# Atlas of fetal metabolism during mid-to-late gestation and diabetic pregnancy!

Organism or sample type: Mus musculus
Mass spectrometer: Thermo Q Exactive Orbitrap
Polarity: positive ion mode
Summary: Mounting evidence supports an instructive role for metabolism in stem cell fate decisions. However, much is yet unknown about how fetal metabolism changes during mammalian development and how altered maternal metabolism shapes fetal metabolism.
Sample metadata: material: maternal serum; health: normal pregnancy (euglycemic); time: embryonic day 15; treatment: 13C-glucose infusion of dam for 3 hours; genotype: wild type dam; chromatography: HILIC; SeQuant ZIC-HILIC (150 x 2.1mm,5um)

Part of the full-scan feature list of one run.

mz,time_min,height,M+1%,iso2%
835.600,5.40,2.0e4,-,-
141.113,5.40,1.8e4,-,-
816.219,5.45,3.2e5,42,12
222.097,5.45,3.1e5,11,-
518.175,5.45,2.3e5,16,-
182.102,5.45,1.7e5,-,-
645.105,5.45,1.6e5,16,-
212.059,5.45,1.5e5,-,-
212.084,5.45,1.3e5,-,-
200.974,5.45,9.5e4,-,-
400.243,5.45,8.4e4,-,-
318.065,5.45,8.2e4,-,-
318.111,5.45,7.8e4,-,-
317.975,5.45,5.6e4,-,-
212.137,5.45,5.6e4,-,-
318.115,5.45,5.5e4,-,-
201.040,5.45,5.5e4,-,-
490.184,5.45,4.9e4,-,-
166.107,5.45,3.7e4,-,-
359.183,5.45,3.4e4,-,-
450.094,5.45,3.3e4,-,-
249.144,5.45,3.0e4,-,-
203.102,5.45,2.7e4,-,-
252.144,5.45,2.6e4,-,-
266.123,5.45,2.4e4,-,-
661.076,5.45,2.4e4,-,-
185.164,5.45,2.3e4,-,-
212.051,5.45,2.2e4,-,-
396.107,5.50,2.6e5,14,-
282.119,5.50,2.6e5,-,-
526.160,5.50,2.1e5,19,-
224.112,5.50,2.0e5,10,-
158.044,5.50,1.5e5,-,-
529.217,5.50,1.3e5,-,-
147.112,5.50,1.2e5,-,-
212.086,5.50,1.2e5,-,-
212.105,5.50,1.2e5,-,-
201.063,5.50,9.5e4,-,-
525.164,5.50,5.0e4,-,-
604.138,5.50,4.7e4,-,-
706.112,5.50,4.4e4,-,-
634.164,5.50,3.9e4,-,-
447.037,5.50,3.0e4,-,-
329.004,5.50,2.8e4,-,-
196.080,5.50,2.8e4,-,-
79.532,5.50,2.7e4,-,-
278.123,5.50,2.2e4,-,-
616.175,5.55,3.9e5,42,9
118.091,5.55,3.0e5,9,-
118.053,5.55,2.6e5,-,-
292.149,5.55,2.4e5,18,-
356.217,5.55,2.3e5,17,-
212.128,5.55,1.9e5,-,-
422.104,5.55,1.7e5,14,-
170.096,5.55,1.6e5,-,-
212.176,5.55,1.4e5,-,-
339.175,5.55,1.4e5,-,-
445.060,5.55,9.2e4,-,-
259.053,5.55,8.7e4,-,-
201.023,5.55,7.5e4,-,-
282.154,5.55,7.4e4,-,-
421.107,5.55,4.5e4,-,-
212.054,5.55,4.2e4,-,-
130.126,5.55,4.1e4,-,-
104.082,5.55,4.0e4,-,-
217.154,5.55,3.6e4,-,-
104.099,5.55,3.3e4,-,-
206.138,5.55,3.2e4,-,-
373.136,5.55,2.8e4,-,-
168.065,5.55,2.8e4,-,-
506.069,5.55,2.7e4,-,-
160.060,5.55,2.3e4,-,-
104.043,5.55,2.3e4,-,-
155.106,5.55,2.2e4,-,-
238.128,5.55,2.2e4,-,-
278.134,5.55,2.2e4,-,-
118.073,5.60,3.9e5,6,-
118.082,5.60,2.8e5,-,-
118.083,5.60,2.4e5,-,-
399.357,5.60,1.5e5,24,-
164.074,5.60,1.4e5,-,-
212.063,5.60,1.3e5,-,-
127.050,5.60,1.1e5,-,-
272.088,5.60,7.6e4,-,-
245.076,5.60,7.3e4,-,-
147.047,5.60,5.7e4,-,-
155.010,5.60,5.6e4,-,-
304.149,5.60,5.3e4,-,-
604.374,5.60,4.9e4,-,-
271.089,5.60,4.5e4,-,-
500.080,5.60,4.0e4,-,-
654.329,5.60,3.8e4,-,-
116.143,5.60,3.2e4,-,-
167.091,5.60,3.1e4,-,-
216.122,5.60,2.9e4,-,-
177.087,5.60,2.7e4,-,-
351.175,5.60,2.6e4,-,-
171.137,5.60,2.3e4,-,-
511.065,5.60,2.2e4,-,-
563.549,5.60,2.2e4,-,-
193.133,5.60,2.1e4,-,-
430.253,5.60,2.0e4,-,-
733.253,5.65,2.5e5,44,12
341.173,5.65,2.1e5,17,-
84.081,5.65,6.8e4,-,-
162.022,5.65,5.6e4,-,-
130.069,5.65,5.4e4,-,-
352.170,5.65,5.0e4,-,-
130.047,5.65,5.0e4,-,-
187.107,5.65,4.8e4,-,-
234.133,5.65,3.9e4,-,-
500.295,5.65,3.4e4,-,-
368.217,5.65,3.1e4,-,-
172.036,5.65,3.0e4,-,-
100.040,5.65,2.8e4,-,-
295.077,5.65,2.7e4,-,-
401.246,5.65,1.6e4,-,-
194.102,5.70,2.0e5,-,-
166.072,5.70,1.7e5,-,-
240.108,5.70,1.1e5,-,-
171.089,5.70,6.8e4,-,-
170.069,5.70,5.4e4,-,-
923.463,5.70,5.1e4,-,-
245.015,5.70,4.9e4,-,-
923.686,5.70,4.4e4,-,-
188.101,5.70,4.1e4,-,-
170.034,5.70,3.0e4,-,-
197.053,5.70,2.6e4,-,-
235.092,5.70,2.6e4,-,-
192.123,5.70,2.5e4,-,-
116.065,5.75,3.1e5,-,-
70.066,5.75,2.9e5,-,-
117.068,5.75,1.6e5,-,-
267.058,5.75,1.4e5,-,-
306.025,5.75,1.1e5,-,-
313.017,5.75,8.2e4,-,-
118.104,5.75,7.6e4,-,-
482.153,5.75,6.4e4,-,-
290.134,5.75,4.5e4,-,-
160.096,5.81,2.1e5,9,-
170.116,5.81,6.8e4,-,-
337.159,5.81,5.7e4,-,-
170.033,5.81,5.5e4,-,-
245.149,5.81,5.4e4,-,-
315.016,5.81,5.2e4,-,-
381.179,5.81,4.0e4,-,-
116.062,5.86,2.9e5,-,-
250.139,5.86,2.4e5,-,-
116.078,5.86,1.6e5,-,-
731.237,5.86,1.6e5,52,-
173.092,5.86,1.4e5,-,-
311.020,5.86,1.3e5,-,-
354.201,5.86,9.4e4,21,-
286.175,5.86,8.8e4,-,-
397.341,5.86,6.6e4,-,-
262.139,5.86,5.1e4,-,-
276.125,5.86,4.4e4,-,-
969.477,5.86,4.3e4,-,-
90.092,5.86,3.9e4,-,-
180.032,5.86,3.3e4,-,-
288.154,5.86,2.2e4,-,-
184.060,5.86,1.8e4,-,-
219.133,5.92,7.1e4,-,-
227.138,5.92,5.6e4,-,-
968.139,5.92,5.4e4,-,-
309.147,5.92,5.1e4,-,-
170.084,5.92,4.6e4,-,-
170.067,5.92,4.6e4,-,-
871.626,5.92,4.1e4,-,-
174.148,5.92,3.1e4,-,-
212.116,5.92,2.9e4,-,-
190.049,5.92,2.3e4,-,-
245.124,5.92,2.2e4,-,-
152.070,5.92,2.1e4,-,-
133.105,5.92,1.9e4,-,-
116.063,5.96,1.6e5,-,-
211.105,5.96,1.2e5,-,-
968.361,5.96,1.0e5,129,-
133.055,5.96,7.4e4,-,-
972.035,5.96,7.2e4,-,-
135.067,5.96,6.6e4,-,-
498.279,5.96,3.1e4,-,-
106.086,5.96,2.6e4,-,-
970.699,6.02,3.4e5,21,14
229.154,6.02,2.8e5,13,-
250.050,6.02,1.5e5,-,-
147.044,6.02,1.4e5,-,-
133.043,6.02,1.2e5,-,-
123.044,6.02,1.0e5,-,-
968.917,6.02,1.0e5,-,-
116.052,6.02,9.1e4,-,-
182.053,6.02,8.1e4,-,-
133.079,6.02,7.9e4,-,-
873.530,6.02,6.5e4,-,-
969.363,6.02,5.5e4,-,-
972.815,6.02,5.2e4,-,-
133.065,6.02,4.8e4,-,-
297.144,6.02,4.7e4,-,-
872.027,6.02,4.1e4,-,-
225.086,6.02,4.0e4,-,-
